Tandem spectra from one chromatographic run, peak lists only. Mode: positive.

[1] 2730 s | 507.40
-----
489.4318[1.00]
471.4743[0.14]
461.5451[0.10]
490.4734[0.07]
448.4856[0.06]
451.2927[0.05]
460.5448[0.05]
447.7030[0.04]
449.4586[0.03]
393.3950[0.03]
-----

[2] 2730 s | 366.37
-----
366.3724[1.00]
331.3342[0.29]
349.3449[0.26]
97.1004[0.24]
111.1161[0.18]
95.0848[0.17]
149.1317[0.16]
135.1163[0.16]
114.0906[0.15]
109.1005[0.14]
128.1063[0.11]
121.1004[0.11]
163.1474[0.10]
123.1163[0.10]
-----

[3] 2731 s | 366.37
-----
349.3849[1.00]
331.3716[0.48]
240.2664[0.08]
296.3609[0.07]
310.3182[0.06]
268.2944[0.05]
198.2549[0.04]
212.2025[0.04]
348.3495[0.04]
170.2121[0.03]
350.0801[0.03]
-----

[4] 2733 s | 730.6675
-----
184.0725[1.00]
185.0760[0.20]
186.0765[0.08]
284.3285[0.03]
-----

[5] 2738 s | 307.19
-----
148.9697[1.00]
166.9908[0.34]
289.1832[0.30]
141.0674[0.27]
85.0957[0.23]
251.0420[0.12]
99.1262[0.07]
-----

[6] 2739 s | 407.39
-----
389.4091[1.00]
295.1479[0.29]
281.3051[0.23]
323.3151[0.21]
225.2075[0.20]
267.2379[0.19]
253.2303[0.19]
239.1577[0.19]
361.3972[0.16]
309.3341[0.14]
351.2459[0.13]
390.3588[0.12]
169.1179[0.11]
337.3639[0.11]
-----

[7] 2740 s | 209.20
-----
149.0215[1.00]
191.0296[0.95]
167.0151[0.47]
-----

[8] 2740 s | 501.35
-----
389.2222[1.00]
445.2845[0.85]
501.3468[0.35]
333.1592[0.04]
384.4195[0.04]
-----

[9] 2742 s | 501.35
-----
445.3009[1.00]
389.2215[0.09]
483.4747[0.07]
484.4386[0.04]
-----

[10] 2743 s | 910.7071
-----
283.0175[1.00]
284.0209[0.14]
650.5159[0.11]
255.2300[0.06]
341.3049[0.06]
629.5403[0.05]
628.5269[0.05]
545.5591[0.04]
371.3322[0.03]
-----

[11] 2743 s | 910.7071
-----
650.6254[1.00]
651.5845[0.86]
283.1093[0.48]
649.8189[0.17]
628.6486[0.11]
284.0280[0.08]
629.6810[0.07]
910.7049[0.06]
893.8701[0.04]
668.7375[0.04]
892.7679[0.04]
-----

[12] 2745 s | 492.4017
-----
448.3479[1.00]
475.4171[0.13]
447.4367[0.11]
-----

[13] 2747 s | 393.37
-----
137.1318[1.00]
109.1005[0.87]
123.1162[0.86]
183.1371[0.72]
95.0848[0.62]
393.3727[0.57]
375.3603[0.52]
151.1474[0.46]
111.1162[0.41]
97.1005[0.39]
165.1629[0.37]
113.0590[0.30]
179.1786[0.30]
165.1266[0.28]
-----

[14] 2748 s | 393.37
-----
375.3920[1.00]
309.2498[0.18]
376.3173[0.15]
295.2355[0.15]
281.2381[0.14]
357.3512[0.13]
267.2487[0.12]
323.3177[0.11]
249.2618[0.10]
239.1780[0.10]
253.2504[0.09]
347.3661[0.09]
337.3503[0.08]
165.1765[0.07]
-----

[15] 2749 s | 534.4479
-----
516.5065[1.00]
517.4496[0.42]
478.3112[0.21]
447.4148[0.19]
488.5048[0.19]
498.4363[0.16]
477.5150[0.16]
479.3403[0.10]
476.4654[0.10]
502.5851[0.10]
423.3648[0.08]
458.3835[0.07]
490.4897[0.06]
300.2788[0.06]
-----

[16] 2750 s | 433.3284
-----
275.1398[1.00]
289.1031[0.93]
141.1367[0.73]
127.1077[0.60]
85.1094[0.38]
149.0262[0.30]
415.3924[0.26]
307.1931[0.20]
293.1404[0.19]
416.3109[0.04]
-----

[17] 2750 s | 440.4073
-----
440.4078[1.00]
340.3194[0.59]
300.2882[0.15]
283.2620[0.11]
384.3450[0.03]
-----

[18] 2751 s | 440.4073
-----
340.3224[1.00]
300.2905[0.17]
283.2650[0.15]
384.2788[0.08]
422.3877[0.03]
-----

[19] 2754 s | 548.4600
-----
530.5338[1.00]
531.4762[0.68]
493.3991[0.67]
513.4719[0.11]
490.5026[0.11]
210.1861[0.11]
488.5153[0.09]
512.6157[0.09]
211.2631[0.07]
313.2125[0.06]
227.1492[0.06]
502.4912[0.06]
475.5596[0.05]
492.4629[0.05]
-----

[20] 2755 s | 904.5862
-----
886.7355[1.00]
887.7056[0.90]
869.6572[0.69]
846.6946[0.38]
860.7852[0.34]
892.6982[0.32]
523.4931[0.32]
868.3480[0.30]
895.7105[0.29]
817.7679[0.27]
819.5016[0.25]
605.5983[0.24]
656.5228[0.24]
830.6520[0.22]
-----

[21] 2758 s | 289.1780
-----
271.1759[1.00]
229.2136[0.22]
233.1989[0.18]
219.2220[0.14]
191.2250[0.13]
149.1580[0.12]
165.1959[0.09]
207.2574[0.07]
85.1021[0.06]
123.1653[0.06]
231.1475[0.04]
135.0819[0.04]
253.2252[0.04]
179.1733[0.04]
-----

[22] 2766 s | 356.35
-----
326.3404[1.00]
338.3407[0.75]
310.3080[0.23]
328.3191[0.16]
321.3116[0.15]
303.3037[0.14]
294.3129[0.14]
296.3307[0.09]
310.3441[0.07]
332.9371[0.07]
202.8172[0.06]
286.0098[0.06]
345.7829[0.06]
241.8431[0.05]
-----

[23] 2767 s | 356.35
-----
339.3770[1.00]
-----

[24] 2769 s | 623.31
-----
606.3445[1.00]
567.3386[0.87]
267.2964[0.51]
322.0353[0.33]
605.6813[0.27]
604.6601[0.10]
511.2880[0.10]
249.3118[0.06]
588.5580[0.06]
563.5774[0.05]
615.0458[0.04]
565.4457[0.03]
367.3219[0.03]
-----

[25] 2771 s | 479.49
-----
140.1151[1.00]
461.4836[0.53]
462.4131[0.53]
433.4738[0.18]
423.3359[0.13]
434.3816[0.12]
419.5103[0.04]
422.6552[0.04]
460.6511[0.03]
-----

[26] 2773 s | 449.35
-----
291.1534[1.00]
290.1833[0.95]
141.1635[0.90]
142.1541[0.68]
431.4537[0.45]
85.1047[0.36]
289.1693[0.33]
309.2408[0.31]
308.2289[0.22]
99.1086[0.21]
100.1374[0.15]
391.4168[0.13]
307.2325[0.09]
151.0720[0.06]
-----

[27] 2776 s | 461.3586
-----
307.1585[1.00]
321.1831[0.87]
141.1055[0.45]
443.3891[0.41]
289.0688[0.40]
85.0874[0.35]
155.0830[0.31]
303.1836[0.30]
99.0826[0.27]
209.0107[0.17]
166.9432[0.15]
149.0073[0.13]
190.9979[0.13]
405.2710[0.13]
-----

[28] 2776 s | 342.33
-----
282.3144[1.00]
314.3031[0.06]
324.3248[0.04]
-----

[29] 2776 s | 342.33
-----
282.3286[1.00]
324.4594[0.04]
-----

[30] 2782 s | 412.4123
-----
377.3569[1.00]
394.4358[0.69]
395.3781[0.43]
359.4079[0.13]
167.1451[0.10]
301.2130[0.09]
356.3912[0.05]
367.3613[0.04]
370.4406[0.04]
-----

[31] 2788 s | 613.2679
-----
596.1889[1.00]
239.2467[0.31]
340.0034[0.14]
594.8168[0.06]
-----

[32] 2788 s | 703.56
-----
184.0348[1.00]
185.0609[0.19]
685.5923[0.12]
186.0508[0.07]
-----

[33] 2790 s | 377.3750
-----
377.3768[1.00]
123.1162[0.25]
109.1005[0.19]
167.1423[0.17]
97.1004[0.12]
95.0848[0.12]
191.1784[0.11]
149.1317[0.10]
137.1317[0.10]
121.1005[0.10]
111.1162[0.09]
125.0955[0.09]
359.3682[0.07]
151.1472[0.07]
-----

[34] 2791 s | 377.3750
-----
359.3915[1.00]
125.1682[0.14]
109.0890[0.13]
149.1381[0.11]
319.3986[0.11]
111.1382[0.10]
137.1392[0.08]
360.3946[0.07]
163.1415[0.07]
121.1581[0.06]
113.1374[0.05]
165.1342[0.05]
275.3185[0.05]
139.1769[0.04]
-----

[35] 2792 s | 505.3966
-----
487.5048[1.00]
351.2908[0.13]
459.4508[0.13]
488.5137[0.10]
404.4413[0.10]
433.3234[0.09]
469.5199[0.08]
235.0421[0.07]
328.2368[0.07]
363.4122[0.07]
171.1644[0.07]
447.4748[0.07]
449.5011[0.07]
497.3226[0.06]
-----

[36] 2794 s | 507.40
-----
489.5371[1.00]
462.4312[0.19]
461.4927[0.14]
471.5029[0.10]
490.3473[0.08]
451.3451[0.07]
329.4044[0.05]
447.4409[0.05]
448.4058[0.04]
460.6812[0.04]
449.4252[0.03]
328.3687[0.03]
351.3631[0.03]
-----

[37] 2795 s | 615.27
-----
598.0834[1.00]
239.1939[0.22]
596.8040[0.11]
240.1917[0.09]
342.0337[0.07]
341.0719[0.06]
241.2440[0.06]
606.8943[0.05]
559.4943[0.04]
340.0101[0.04]
598.7610[0.03]
-----

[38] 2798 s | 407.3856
-----
113.0590[1.00]
109.1006[0.76]
123.1163[0.75]
137.1318[0.65]
95.0848[0.49]
151.1474[0.47]
137.0956[0.37]
123.0799[0.33]
155.1060[0.32]
127.0748[0.27]
165.1630[0.27]
97.1005[0.26]
151.1111[0.24]
111.1162[0.24]
-----

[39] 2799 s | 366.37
-----
366.3721[1.00]
349.3449[0.25]
331.3344[0.18]
97.1005[0.06]
111.1162[0.05]
128.1063[0.04]
135.1163[0.04]
114.0907[0.04]
95.0848[0.04]
149.1317[0.04]
109.1005[0.04]
163.1476[0.03]
121.1004[0.03]
123.1163[0.03]
-----

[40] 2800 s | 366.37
-----
349.3788[1.00]
331.3640[0.44]
282.2929[0.07]
268.2805[0.07]
254.2897[0.07]
240.2349[0.07]
296.2401[0.06]
310.3035[0.06]
348.3917[0.05]
198.2026[0.03]
-----

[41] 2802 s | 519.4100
-----
501.5060[1.00]
463.3039[0.19]
151.1830[0.08]
483.4160[0.06]
474.4688[0.05]
165.1377[0.04]
502.4337[0.04]
123.0546[0.04]
459.5055[0.04]
109.1173[0.04]
473.4623[0.04]
363.3591[0.04]
193.1709[0.03]
475.4445[0.03]
-----

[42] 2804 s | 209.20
-----
191.0535[1.00]
149.0300[0.97]
167.0404[0.55]
209.1971[0.09]
139.1632[0.08]
182.2150[0.08]
189.8532[0.04]
-----

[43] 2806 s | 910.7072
-----
283.0176[1.00]
650.5165[0.11]
284.0203[0.11]
283.2620[0.08]
255.2291[0.08]
628.5340[0.07]
311.2943[0.06]
341.3040[0.05]
227.1987[0.05]
342.3058[0.04]
184.0738[0.03]
265.0079[0.03]
-----

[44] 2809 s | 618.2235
-----
600.6319[1.00]
599.6834[0.77]
601.4762[0.44]
308.2328[0.18]
558.2527[0.17]
562.3402[0.15]
573.5411[0.15]
529.6024[0.13]
341.3470[0.12]
581.6151[0.12]
582.7721[0.12]
561.4672[0.11]
559.4249[0.11]
583.5104[0.11]
-----

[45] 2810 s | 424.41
-----
407.3955[1.00]
406.4664[1.00]
369.2139[0.23]
368.3674[0.17]
388.3593[0.09]
312.3581[0.08]
382.6682[0.07]
298.2496[0.06]
154.1495[0.06]
267.2945[0.06]
125.1047[0.06]
310.6866[0.05]
282.2957[0.05]
392.3697[0.04]
-----

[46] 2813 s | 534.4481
-----
516.4418[1.00]
517.4504[0.32]
447.3742[0.18]
479.3460[0.17]
474.4525[0.14]
328.3876[0.13]
476.5655[0.11]
498.6066[0.09]
502.3082[0.06]
478.3582[0.06]
523.4070[0.06]
266.2700[0.05]
185.0703[0.05]
335.6516[0.05]
-----

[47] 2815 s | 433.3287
-----
289.0907[1.00]
275.1319[0.91]
141.1044[0.67]
127.1101[0.62]
149.0100[0.42]
415.3673[0.32]
293.1587[0.22]
307.1609[0.21]
99.1104[0.18]
416.2840[0.08]
321.2143[0.06]
167.1464[0.04]
375.4316[0.04]
273.9540[0.03]
-----

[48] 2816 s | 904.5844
-----
886.9131[1.00]
887.8594[0.81]
818.6356[0.35]
620.4049[0.31]
509.5505[0.20]
817.6360[0.20]
870.1454[0.18]
227.2716[0.17]
323.1873[0.17]
456.4906[0.16]
870.8495[0.15]
457.5035[0.15]
719.7502[0.14]
685.3958[0.13]
-----

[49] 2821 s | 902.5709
-----
227.1995[1.00]
228.2027[0.19]
255.2309[0.07]
133.0850[0.07]
184.0726[0.07]
199.1684[0.03]
-----

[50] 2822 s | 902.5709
-----
227.2112[1.00]
455.4687[0.50]
228.2351[0.50]
884.7325[0.46]
470.3947[0.31]
456.3878[0.26]
893.8610[0.26]
469.3806[0.25]
872.4312[0.22]
727.9749[0.21]
702.6371[0.20]
880.0624[0.20]
717.8959[0.17]
603.5892[0.14]
-----

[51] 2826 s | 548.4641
-----
530.5604[1.00]
493.2787[0.52]
531.5882[0.51]
512.6058[0.14]
211.2122[0.09]
210.1934[0.08]
457.4806[0.08]
502.5005[0.06]
205.2416[0.06]
227.2526[0.06]
270.3186[0.05]
513.5084[0.05]
364.3888[0.05]
503.4048[0.05]
-----

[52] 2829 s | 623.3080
-----
606.2102[1.00]
267.2256[0.48]
321.9786[0.33]
567.2968[0.25]
604.9882[0.12]
249.2479[0.04]
-----

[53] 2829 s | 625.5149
-----
339.2877[1.00]
625.5161[0.49]
95.0848[0.44]
91.0535[0.30]
121.1006[0.27]
119.0850[0.27]
109.1006[0.24]
105.0693[0.21]
203.1787[0.20]
133.1007[0.20]
93.0691[0.19]
135.1163[0.18]
107.0850[0.16]
97.1005[0.16]
-----

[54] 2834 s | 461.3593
-----
141.1223[1.00]
289.1095[0.79]
307.1772[0.71]
321.1962[0.69]
303.1109[0.65]
155.1064[0.55]
99.0924[0.51]
85.1045[0.46]
83.1155[0.13]
149.1227[0.12]
443.3867[0.07]
167.0109[0.06]
209.1723[0.03]
113.1411[0.03]
-----

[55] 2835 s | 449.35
-----
291.1723[1.00]
290.1562[0.86]
141.1151[0.80]
142.1322[0.67]
289.1476[0.43]
85.1071[0.35]
431.4224[0.34]
309.1993[0.31]
308.2309[0.31]
99.1063[0.23]
143.1382[0.16]
86.0874[0.16]
391.4258[0.11]
149.0977[0.09]
-----

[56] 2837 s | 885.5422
-----
625.5283[1.00]
867.7286[0.09]
282.9689[0.05]
339.3439[0.04]
603.3522[0.03]
-----

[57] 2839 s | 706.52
-----
184.0724[1.00]
185.0760[0.26]
186.0767[0.12]
706.5231[0.04]
-----

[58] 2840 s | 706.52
-----
184.0668[1.00]
185.0351[0.25]
186.0240[0.11]
-----

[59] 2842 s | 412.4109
-----
377.3446[1.00]
394.4590[0.72]
395.3594[0.59]
167.1094[0.16]
338.3373[0.15]
359.3495[0.10]
366.4202[0.06]
301.1346[0.05]
191.1735[0.05]
382.4473[0.04]
342.3696[0.03]
-----

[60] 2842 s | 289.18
-----
106.0857[1.00]
289.1783[0.91]
228.2051[0.37]
184.7933[0.20]
126.0288[0.20]
128.1634[0.19]
126.8687[0.19]
252.8490[0.17]
145.0839[0.16]
-----

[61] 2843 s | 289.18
-----
271.2529[1.00]
272.2113[0.25]
229.1898[0.23]
205.1973[0.20]
233.2276[0.18]
163.0694[0.17]
231.1755[0.16]
211.1411[0.16]
261.3227[0.11]
228.1305[0.11]
135.1233[0.10]
114.0906[0.08]
153.1757[0.07]
247.2748[0.07]
-----

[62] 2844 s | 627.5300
-----
341.3461[1.00]
340.3564[0.17]
339.3374[0.15]
269.2022[0.07]
314.3870[0.04]
609.6067[0.03]
203.1790[0.03]
-----

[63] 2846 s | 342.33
-----
282.3142[1.00]
-----

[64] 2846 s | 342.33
-----
282.3127[1.00]
-----

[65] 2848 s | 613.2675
-----
596.2082[1.00]
239.2294[0.31]
340.0042[0.18]
594.8227[0.06]
-----

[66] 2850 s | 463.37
-----
445.4310[1.00]
141.1055[0.43]
291.2571[0.31]
305.2091[0.28]
290.1539[0.27]
323.2434[0.26]
99.0697[0.25]
304.1848[0.24]
308.1795[0.24]
309.2298[0.23]
351.2603[0.21]
322.2137[0.20]
85.1118[0.19]
303.3398[0.17]
-----

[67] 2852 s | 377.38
-----
359.3947[1.00]
167.1714[0.32]
191.1891[0.29]
123.0947[0.16]
109.0787[0.12]
125.1530[0.10]
177.1748[0.10]
97.1033[0.10]
149.1774[0.09]
205.2109[0.09]
111.0834[0.08]
233.2908[0.07]
121.1193[0.06]
139.1815[0.05]
-----

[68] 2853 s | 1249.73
-----
884.6326[1.00]
1046.6809[0.70]
885.6268[0.30]
1047.6442[0.24]
-----

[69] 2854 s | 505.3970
-----
487.4774[1.00]
447.5064[0.21]
459.5162[0.14]
488.4359[0.14]
469.5321[0.10]
445.4055[0.09]
337.3959[0.09]
473.3110[0.09]
310.3862[0.07]
449.4140[0.07]
496.9517[0.06]
446.5393[0.06]
431.5104[0.06]
477.6533[0.06]
-----

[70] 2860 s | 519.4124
-----
501.4352[1.00]
463.2311[0.28]
473.4198[0.08]
474.5047[0.07]
483.4381[0.07]
461.4955[0.04]
502.5627[0.03]
377.3429[0.03]
-----

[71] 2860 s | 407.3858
-----
113.0591[1.00]
109.1006[0.82]
123.1163[0.81]
137.1319[0.69]
151.1475[0.62]
155.1062[0.44]
95.0849[0.44]
407.3861[0.40]
137.0955[0.38]
123.0799[0.32]
127.0748[0.32]
179.1424[0.30]
165.1632[0.30]
97.1005[0.28]
-----

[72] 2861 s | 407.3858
-----
389.3513[1.00]
281.2312[0.34]
267.2266[0.30]
323.2852[0.29]
309.2822[0.27]
295.2279[0.25]
225.1834[0.25]
239.1949[0.24]
253.1902[0.24]
337.3061[0.22]
361.3822[0.19]
211.1913[0.18]
197.1420[0.17]
351.3668[0.16]
-----

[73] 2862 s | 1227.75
-----
1209.7664[1.00]
971.6472[0.98]
1024.4917[0.72]
1111.9673[0.51]
1006.7745[0.43]
862.7621[0.36]
1157.9606[0.31]
317.2037[0.29]
908.7724[0.29]
620.4711[0.28]
1155.7008[0.27]
1167.9231[0.25]
1098.7251[0.24]
741.7260[0.24]
-----

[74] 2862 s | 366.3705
-----
366.3727[1.00]
331.3347[0.41]
349.3453[0.38]
97.1005[0.36]
135.1163[0.26]
111.1162[0.25]
149.1319[0.25]
95.0849[0.23]
109.1006[0.22]
114.0907[0.20]
121.1006[0.18]
128.1065[0.17]
163.1474[0.15]
142.1220[0.13]
-----

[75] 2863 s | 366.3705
-----
349.3495[1.00]
331.3346[0.44]
268.2804[0.07]
282.2742[0.06]
254.2651[0.06]
240.2285[0.06]
296.3029[0.06]
226.2308[0.05]
212.2510[0.05]
310.2672[0.05]
198.2170[0.04]
-----

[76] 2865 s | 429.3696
-----
165.0653[1.00]
411.3783[0.40]
401.3247[0.20]
205.1311[0.19]
163.1165[0.18]
201.0927[0.10]
219.2417[0.10]
373.2271[0.09]
175.0933[0.07]
191.1378[0.07]
341.0849[0.06]
359.2193[0.06]
233.2117[0.06]
317.2359[0.04]
-----

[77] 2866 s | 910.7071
-----
283.0176[1.00]
283.2619[0.32]
311.2931[0.19]
255.2311[0.18]
284.0208[0.14]
650.5161[0.13]
628.5366[0.10]
133.0853[0.08]
341.3052[0.07]
227.1988[0.05]
342.3076[0.04]
265.0073[0.03]
109.1003[0.03]
184.0731[0.03]
-----

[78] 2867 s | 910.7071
-----
650.5756[1.00]
651.5493[0.79]
283.1622[0.65]
893.9087[0.21]
880.7576[0.19]
628.5806[0.18]
649.7614[0.17]
311.3059[0.17]
629.6533[0.14]
255.3032[0.13]
284.1574[0.12]
902.1468[0.09]
892.7281[0.07]
875.6475[0.07]
-----

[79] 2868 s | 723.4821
-----
540.4722[1.00]
184.0724[0.43]
664.4630[0.33]
146.9813[0.11]
185.0759[0.11]
186.0762[0.04]
-----

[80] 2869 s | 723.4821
-----
664.5061[1.00]
706.6101[0.10]
705.6122[0.08]
184.0787[0.06]
538.5750[0.05]
665.4753[0.04]
540.4623[0.04]
703.2017[0.03]
-----

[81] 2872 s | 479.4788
-----
461.4167[1.00]
151.1163[0.57]
443.4709[0.52]
193.1697[0.48]
123.1130[0.40]
109.1022[0.37]
462.3614[0.35]
423.3221[0.29]
137.1160[0.27]
179.1607[0.26]
165.1853[0.25]
433.4770[0.19]
191.2057[0.18]
139.1172[0.18]
-----

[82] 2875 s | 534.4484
-----
516.4694[1.00]
517.4887[0.37]
479.2772[0.20]
423.1782[0.11]
476.5042[0.09]
526.1996[0.09]
498.5524[0.08]
478.5049[0.08]
502.3288[0.07]
447.2829[0.07]
308.2256[0.05]
227.2027[0.05]
474.4097[0.05]
488.5101[0.04]
-----

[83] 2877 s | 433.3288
-----
289.0962[1.00]
275.1552[0.97]
141.0935[0.79]
127.0750[0.69]
85.1034[0.41]
415.4595[0.39]
293.1906[0.30]
149.0162[0.28]
307.1255[0.21]
99.0615[0.18]
416.2500[0.08]
321.1486[0.05]
377.3070[0.05]
375.3753[0.04]
-----

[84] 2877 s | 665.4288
-----
647.4186[1.00]
591.3563[0.84]
535.2941[0.73]
479.2332[0.58]
497.2338[0.41]
184.0726[0.33]
149.0589[0.21]
553.2977[0.20]
496.2707[0.18]
439.2000[0.15]
441.1752[0.14]
423.1746[0.13]
207.1378[0.12]
495.2664[0.11]
-----

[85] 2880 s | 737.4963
-----
227.1994[1.00]
255.2307[0.97]
256.2341[0.44]
228.2029[0.39]
184.0724[0.29]
199.1684[0.07]
283.2613[0.06]
185.0763[0.04]
284.2656[0.03]
596.4756[0.03]
-----

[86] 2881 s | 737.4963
-----
255.2217[1.00]
227.1735[0.78]
256.2366[0.30]
596.5809[0.24]
228.2760[0.21]
552.5593[0.18]
719.6376[0.11]
184.1497[0.10]
720.6014[0.07]
283.3326[0.07]
661.4563[0.05]
199.2260[0.04]
284.2729[0.03]
475.1917[0.03]
-----

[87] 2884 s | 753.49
-----
146.9811[1.00]
570.4543[0.94]
184.0725[0.90]
694.4470[0.54]
569.4525[0.53]
548.4732[0.36]
309.2770[0.17]
693.4394[0.17]
547.4716[0.15]
185.0755[0.07]
227.1989[0.07]
340.3185[0.06]
390.3094[0.04]
442.3976[0.04]
-----

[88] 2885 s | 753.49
-----
694.5560[1.00]
693.5302[0.23]
570.5937[0.13]
735.7903[0.09]
736.5438[0.07]
612.6100[0.07]
706.6053[0.06]
695.6053[0.06]
184.0363[0.05]
674.7583[0.05]
569.5959[0.04]
361.3420[0.03]
392.4459[0.03]
-----

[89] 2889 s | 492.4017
-----
256.2988[1.00]
149.0226[0.91]
474.4273[0.85]
446.4358[0.32]
418.3653[0.27]
109.1001[0.24]
121.0997[0.23]
95.0841[0.22]
266.9240[0.20]
105.9118[0.19]
148.9767[0.17]
228.8944[0.16]
371.9603[0.16]
95.9515[0.15]
-----

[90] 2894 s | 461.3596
-----
289.1309[1.00]
141.1277[0.88]
303.1146[0.77]
99.1313[0.44]
307.2319[0.37]
321.2219[0.31]
83.1131[0.10]
149.0834[0.08]
113.1134[0.06]
443.5184[0.03]
287.7665[0.03]
-----

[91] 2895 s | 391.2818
-----
149.0286[1.00]
279.1538[0.85]
113.1057[0.29]
166.9464[0.19]
261.0267[0.14]
71.0576[0.11]
373.3273[0.09]
-----

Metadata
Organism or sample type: Homo sapiens
MS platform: LTQ Orbitrap Velos
Preparation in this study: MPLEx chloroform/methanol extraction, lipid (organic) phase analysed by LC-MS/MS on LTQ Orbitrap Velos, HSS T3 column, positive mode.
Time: 12 h
Extract: MPLEx chloroform phase (lipids)
Method: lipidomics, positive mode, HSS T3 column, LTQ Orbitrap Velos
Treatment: mock infection
Material: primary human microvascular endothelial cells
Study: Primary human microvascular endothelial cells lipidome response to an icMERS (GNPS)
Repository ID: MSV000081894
